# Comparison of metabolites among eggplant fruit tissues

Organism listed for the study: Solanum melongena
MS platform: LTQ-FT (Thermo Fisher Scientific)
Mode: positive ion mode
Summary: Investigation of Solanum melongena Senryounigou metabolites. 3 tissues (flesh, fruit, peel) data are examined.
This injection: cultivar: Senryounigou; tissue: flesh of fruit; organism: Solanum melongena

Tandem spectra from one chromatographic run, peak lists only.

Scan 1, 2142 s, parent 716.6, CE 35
BIG PEAKS: 696.4, 697.4. MID-SIZE PEAKS: 534.5, 535.4, 698.5. SMALL PEAKS: 552.1.

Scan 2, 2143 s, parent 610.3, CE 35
BIG PEAKS: 397.2, 448.3. MID-SIZE PEAKS: 195.1, 365.3, 368.1, 398.3, 436.1, 449.3, 577.4. SMALL PEAKS: 236.3, 380.4, 399.4, 450.2, 578.5, 592.4, 593.4.

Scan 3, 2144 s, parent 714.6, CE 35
BIG PEAKS: 696.4. MID-SIZE PEAKS: 534.4. SMALL PEAKS: 516.6.

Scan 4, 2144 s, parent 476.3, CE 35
BIG PEAKS: 335.3, 458.3. MID-SIZE PEAKS: 336.5, 459.3. SMALL PEAKS: 243.4, 261.3, 415.2.

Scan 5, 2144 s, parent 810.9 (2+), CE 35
BIG PEAKS: 679.9, 680.7, 736.7. MID-SIZE PEAKS: 666.1, 722.7, 737.5, 787.9, 1065.6, 1164.7, 1165.6, 1221.6. SMALL PEAKS: 308.2, 723.6, 727.6, 738.3, 788.6, 793.3, 794.1, 994.6, 1066.6, 1166.6, 1222.7.

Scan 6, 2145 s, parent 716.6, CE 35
BIG PEAKS: 696.5, 697.5. MID-SIZE PEAKS: 534.4, 535.4, 698.4. SMALL PEAKS: 552.1, 553.2.

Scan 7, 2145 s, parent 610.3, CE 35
BIG PEAKS: 397.3, 448.3. MID-SIZE PEAKS: 195.1, 365.3, 368.2, 398.4, 436.3, 449.3, 577.4. SMALL PEAKS: 174.1, 236.2, 366.3, 369.3, 395.3, 437.3, 450.3, 578.4, 592.4.

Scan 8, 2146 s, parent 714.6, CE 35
BIG PEAKS: 696.4. MID-SIZE PEAKS: 534.4.

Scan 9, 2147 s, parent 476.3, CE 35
BIG PEAKS: 335.3, 458.2. MID-SIZE PEAKS: 336.4, 459.3. SMALL PEAKS: 243.4, 261.3, 415.3.

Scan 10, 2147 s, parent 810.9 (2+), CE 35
BIG PEAKS: 680.1, 736.6. MID-SIZE PEAKS: 666.1, 681.1, 722.6, 737.6, 788.1, 1164.6. SMALL PEAKS: 308.2, 667.1, 723.6, 727.7, 728.7, 789.3, 793.3, 994.7, 1065.6, 1066.6, 1165.7, 1166.7, 1221.5, 1222.6.

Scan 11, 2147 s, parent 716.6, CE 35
BIG PEAKS: 696.4, 697.5. MID-SIZE PEAKS: 534.5, 535.5, 698.4. SMALL PEAKS: 552.3, 553.3.

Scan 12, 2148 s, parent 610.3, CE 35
BIG PEAKS: 397.2, 448.3. MID-SIZE PEAKS: 195.1, 365.3, 368.3, 398.3, 436.2, 449.3, 577.3, 578.3. SMALL PEAKS: 174.2, 236.3, 366.3, 395.4, 399.3, 434.3, 437.3, 450.3, 592.4.

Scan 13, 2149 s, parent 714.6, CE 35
BIG PEAKS: 696.4. MID-SIZE PEAKS: 534.4.

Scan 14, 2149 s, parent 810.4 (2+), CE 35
BIG PEAKS: 736.7. MID-SIZE PEAKS: 666.1, 679.9, 680.6, 737.6, 788.2, 1164.6, 1165.6. SMALL PEAKS: 681.5, 722.4, 723.2, 728.0, 789.0, 793.2, 794.2, 994.5, 1065.5, 1066.5, 1166.7, 1221.6, 1222.6.

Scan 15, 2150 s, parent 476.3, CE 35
BIG PEAKS: 335.3, 458.2. MID-SIZE PEAKS: 336.4, 459.2. SMALL PEAKS: 261.3, 415.3, 416.4.

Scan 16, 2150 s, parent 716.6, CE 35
BIG PEAKS: 696.6, 697.5. MID-SIZE PEAKS: 534.5, 535.5, 698.4. SMALL PEAKS: 552.1, 553.2.

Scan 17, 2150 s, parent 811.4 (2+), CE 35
BIG PEAKS: 680.1, 736.7. MID-SIZE PEAKS: 666.1, 723.3, 737.6, 788.2, 1164.6, 1165.6. SMALL PEAKS: 680.9, 681.6, 722.4, 727.6, 793.4, 794.3, 994.5, 1065.6, 1066.6, 1166.6, 1221.7, 1222.7.

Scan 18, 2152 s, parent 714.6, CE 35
BIG PEAKS: 696.3. MID-SIZE PEAKS: 534.4.

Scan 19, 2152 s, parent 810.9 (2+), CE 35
BIG PEAKS: 680.1, 736.6. MID-SIZE PEAKS: 666.2, 722.6, 737.6, 788.0, 793.4, 1164.6, 1165.6, 1221.6. SMALL PEAKS: 308.3, 667.0, 681.0, 723.6, 727.8, 788.8, 994.5, 995.6, 1065.5, 1066.5, 1166.6, 1222.6.

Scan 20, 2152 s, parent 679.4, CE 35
BIG PEAKS: 337.4, 355.2, 499.4, 661.3. MID-SIZE PEAKS: 245.4, 263.3, 406.0, 419.4, 437.3, 451.6, 454.2, 463.3, 468.2, 469.2, 481.3, 487.1, 586.2, 618.6, 636.5, 643.0. SMALL PEAKS: 259.4, 267.4, 281.1, 310.2, 378.3, 424.7, 494.7, 549.5.

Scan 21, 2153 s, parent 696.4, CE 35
BIG PEAKS: 355.1, 499.3, 516.5. MID-SIZE PEAKS: 262.3, 263.3, 337.4, 517.3, 661.3. SMALL PEAKS: 245.3, 481.4, 518.5, 534.4, 597.5, 660.7.

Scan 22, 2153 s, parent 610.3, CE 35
BIG PEAKS: 397.3, 448.3. MID-SIZE PEAKS: 195.1, 365.2, 368.3, 398.4, 436.3, 449.3, 577.3. SMALL PEAKS: 236.2, 366.3, 395.3, 437.3, 450.2, 578.4, 591.4, 592.5.

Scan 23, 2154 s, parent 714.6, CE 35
BIG PEAKS: 696.4. MID-SIZE PEAKS: 534.4.

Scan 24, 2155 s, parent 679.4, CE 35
BIG PEAKS: 337.4, 355.3, 499.3, 661.2. MID-SIZE PEAKS: 245.3, 263.4, 437.5, 469.2, 487.2. SMALL PEAKS: 281.4, 283.2, 293.3, 307.5, 324.9, 353.5, 435.1, 463.2, 468.3, 481.4, 486.2, 505.7, 516.9, 536.4, 550.4, 623.3, 628.1, 662.5, 666.0.

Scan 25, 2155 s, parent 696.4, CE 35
BIG PEAKS: 355.2, 499.3, 516.5, 661.3. MID-SIZE PEAKS: 245.3, 262.3, 263.3, 337.4. SMALL PEAKS: 481.4, 517.3, 518.5, 534.5, 597.6.

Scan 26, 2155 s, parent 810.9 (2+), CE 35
BIG PEAKS: 679.9, 680.5, 736.4, 737.1. MID-SIZE PEAKS: 666.2, 722.6, 728.2, 787.9, 788.6, 793.1, 1065.5, 1164.6, 1165.6, 1221.6. SMALL PEAKS: 308.4, 667.0, 681.6, 723.6, 727.5, 738.0, 780.4, 794.2, 994.5, 995.5, 1066.6, 1166.6, 1222.6, 1223.7.

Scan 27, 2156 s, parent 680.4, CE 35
BIG PEAKS: 355.2, 499.3. MID-SIZE PEAKS: 245.4, 263.4, 337.4, 469.3, 487.0, 500.3, 661.2. SMALL PEAKS: 293.3, 338.3, 356.4, 421.6, 437.5, 438.5, 445.6, 470.3, 516.2, 516.9, 662.3.

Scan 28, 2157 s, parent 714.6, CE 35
BIG PEAKS: 696.4. MID-SIZE PEAKS: 534.4.

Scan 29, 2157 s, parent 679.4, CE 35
BIG PEAKS: 263.3, 337.3, 355.2, 499.3, 661.2. MID-SIZE PEAKS: 245.4, 419.6, 437.3, 455.3, 469.3, 487.1, 517.3, 629.1. SMALL PEAKS: 275.6, 291.2, 293.3, 325.2, 375.1, 389.2, 435.5, 436.3, 451.3, 463.4, 468.5, 485.8, 549.6, 629.8, 659.2.

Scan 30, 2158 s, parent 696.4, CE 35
BIG PEAKS: 355.2, 499.3, 516.6, 661.3. MID-SIZE PEAKS: 245.4, 262.4, 263.4, 337.5, 534.4. SMALL PEAKS: 481.5, 515.9, 517.6, 518.6, 597.7, 677.8.

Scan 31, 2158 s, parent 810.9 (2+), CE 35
BIG PEAKS: 680.1, 736.7. MID-SIZE PEAKS: 666.2, 680.9, 722.6, 737.6, 788.2, 1164.6, 1165.6, 1221.7. SMALL PEAKS: 667.1, 723.4, 727.8, 728.6, 792.8, 793.6, 994.6, 1065.6, 1066.6, 1166.8, 1222.7, 1223.6.

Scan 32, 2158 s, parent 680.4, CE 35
BIG PEAKS: 355.2, 487.2, 499.2. MID-SIZE PEAKS: 246.3, 263.3, 337.4, 356.6, 437.2, 469.4, 500.2, 516.8, 661.4, 662.4. SMALL PEAKS: 276.4, 307.5, 338.3, 377.5, 445.5, 455.3, 463.3, 464.6, 470.4, 532.5, 567.5, 569.9, 629.0, 638.1, 660.5.

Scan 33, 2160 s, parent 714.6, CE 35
BIG PEAKS: 696.4. MID-SIZE PEAKS: 534.4.

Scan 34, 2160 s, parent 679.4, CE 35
BIG PEAKS: 337.3, 355.3, 469.5, 487.2, 499.4, 661.3. MID-SIZE PEAKS: 245.2, 263.2, 325.4, 353.3, 436.6, 437.3, 468.8, 628.5, 633.2. SMALL PEAKS: 267.5, 275.4, 293.2, 400.3, 419.4, 425.3, 432.3, 455.3, 484.4, 517.1, 567.0, 652.6, 662.4.

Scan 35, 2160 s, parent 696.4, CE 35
BIG PEAKS: 262.3, 355.3, 499.4, 516.6. MID-SIZE PEAKS: 245.4, 263.3, 337.5, 518.6, 534.4, 661.3. SMALL PEAKS: 272.4, 280.3, 354.7, 481.3, 498.6, 504.3, 517.7, 629.2.

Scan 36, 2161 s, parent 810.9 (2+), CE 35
BIG PEAKS: 680.1, 736.7. MID-SIZE PEAKS: 665.9, 666.5, 681.0, 723.1, 737.6, 788.6, 1164.6, 1165.6. SMALL PEAKS: 308.3, 722.4, 727.7, 787.9, 793.0, 793.7, 994.6, 1065.6, 1066.6, 1166.7, 1221.7, 1222.7.

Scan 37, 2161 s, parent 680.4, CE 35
BIG PEAKS: 355.2, 469.3, 487.1, 499.3. MID-SIZE PEAKS: 293.5, 337.4, 343.1, 356.4, 419.6, 437.5, 455.4, 470.3, 500.4, 516.7, 661.2, 662.4. SMALL PEAKS: 195.4, 263.4, 264.4, 338.3, 354.4, 409.4, 438.4, 487.9, 508.2, 515.9, 551.6, 663.7.

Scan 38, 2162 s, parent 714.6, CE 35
BIG PEAKS: 696.4. MID-SIZE PEAKS: 534.6. SMALL PEAKS: 516.5.

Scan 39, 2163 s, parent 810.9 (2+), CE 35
BIG PEAKS: 736.7. MID-SIZE PEAKS: 666.1, 679.8, 680.6, 722.6, 737.6, 788.2, 1164.6, 1165.6. SMALL PEAKS: 308.3, 439.2, 667.0, 681.5, 723.5, 727.8, 789.0, 792.8, 793.6, 994.5, 1065.6, 1066.6, 1166.7, 1221.6, 1222.6.

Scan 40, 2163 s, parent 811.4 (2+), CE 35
BIG PEAKS: 736.7. MID-SIZE PEAKS: 666.1, 679.8, 680.5, 722.6, 737.6, 788.2, 1164.6, 1165.6. SMALL PEAKS: 308.2, 667.0, 681.5, 723.5, 727.9, 738.4, 789.1, 792.8, 793.5, 994.5, 1065.5, 1066.6, 1166.6, 1221.6, 1222.7.

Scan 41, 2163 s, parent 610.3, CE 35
BIG PEAKS: 397.3, 448.3. MID-SIZE PEAKS: 195.2, 365.2, 398.3, 436.2, 449.3, 577.3. SMALL PEAKS: 192.2, 236.2, 366.4, 368.2, 369.2, 399.4, 404.3, 578.2, 592.4, 593.3.

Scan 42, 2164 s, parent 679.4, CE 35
BIG PEAKS: 469.3, 487.0. MID-SIZE PEAKS: 355.1, 419.6, 437.5, 486.0, 499.4, 549.5, 591.3, 661.3. SMALL PEAKS: 272.4, 283.3, 305.5, 337.3, 352.3, 418.5, 436.2, 451.6, 455.4, 466.5, 468.0, 485.2, 516.6, 524.1, 589.4, 629.0, 639.7, 642.9.

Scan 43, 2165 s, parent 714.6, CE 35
BIG PEAKS: 696.4. MID-SIZE PEAKS: 534.5.

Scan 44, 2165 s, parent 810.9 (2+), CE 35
BIG PEAKS: 680.1, 736.4, 737.2. MID-SIZE PEAKS: 666.1, 681.1, 722.7, 788.1, 793.2, 1065.5, 1164.6, 1165.6, 1221.6, 1222.7. SMALL PEAKS: 308.3, 456.2, 666.9, 667.6, 671.7, 723.5, 727.8, 738.0, 789.2, 793.9, 994.5, 995.6, 1066.6, 1166.6, 1358.7.

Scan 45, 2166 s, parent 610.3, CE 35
BIG PEAKS: 397.3, 448.3. MID-SIZE PEAKS: 195.2, 365.2, 398.3, 436.2, 449.3, 577.3. SMALL PEAKS: 224.1, 236.2, 366.4, 368.3, 396.3, 399.4, 450.4, 578.3, 591.1, 592.3.

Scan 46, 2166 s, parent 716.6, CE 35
BIG PEAKS: 696.4, 697.4. MID-SIZE PEAKS: 534.4, 535.4, 698.5. SMALL PEAKS: 553.2.

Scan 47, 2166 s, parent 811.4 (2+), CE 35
BIG PEAKS: 736.6. MID-SIZE PEAKS: 666.2, 679.8, 680.6, 722.6, 737.6, 788.0, 1164.6. SMALL PEAKS: 456.4, 667.1, 681.5, 723.7, 727.8, 728.5, 788.7, 793.1, 994.6, 1065.5, 1066.6, 1165.6, 1166.6, 1221.6, 1222.6.

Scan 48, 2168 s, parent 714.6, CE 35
BIG PEAKS: 696.4. MID-SIZE PEAKS: 534.5. SMALL PEAKS: 552.1.

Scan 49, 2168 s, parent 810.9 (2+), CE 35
BIG PEAKS: 679.8, 680.5, 736.5, 737.1. MID-SIZE PEAKS: 666.1, 722.8, 787.8, 788.6, 1065.5, 1164.6, 1165.6, 1221.6. SMALL PEAKS: 308.3, 439.3, 667.0, 681.5, 723.7, 728.1, 735.8, 738.0, 793.3, 794.2, 994.5, 995.5, 1066.5, 1166.6, 1222.7, 1223.7.

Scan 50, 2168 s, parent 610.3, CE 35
BIG PEAKS: 397.2, 448.3. MID-SIZE PEAKS: 195.2, 236.3, 365.3, 368.2, 398.3, 436.3, 449.3, 577.3, 578.3. SMALL PEAKS: 224.3, 366.3, 399.5, 450.4.

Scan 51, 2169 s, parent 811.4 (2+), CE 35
BIG PEAKS: 680.1, 736.6. MID-SIZE PEAKS: 666.1, 681.2, 722.7, 737.6, 788.2, 1164.6. SMALL PEAKS: 308.2, 538.3, 667.0, 727.4, 728.2, 789.1, 793.6, 994.5, 1065.6, 1066.6, 1165.6, 1166.7, 1221.6, 1222.7.
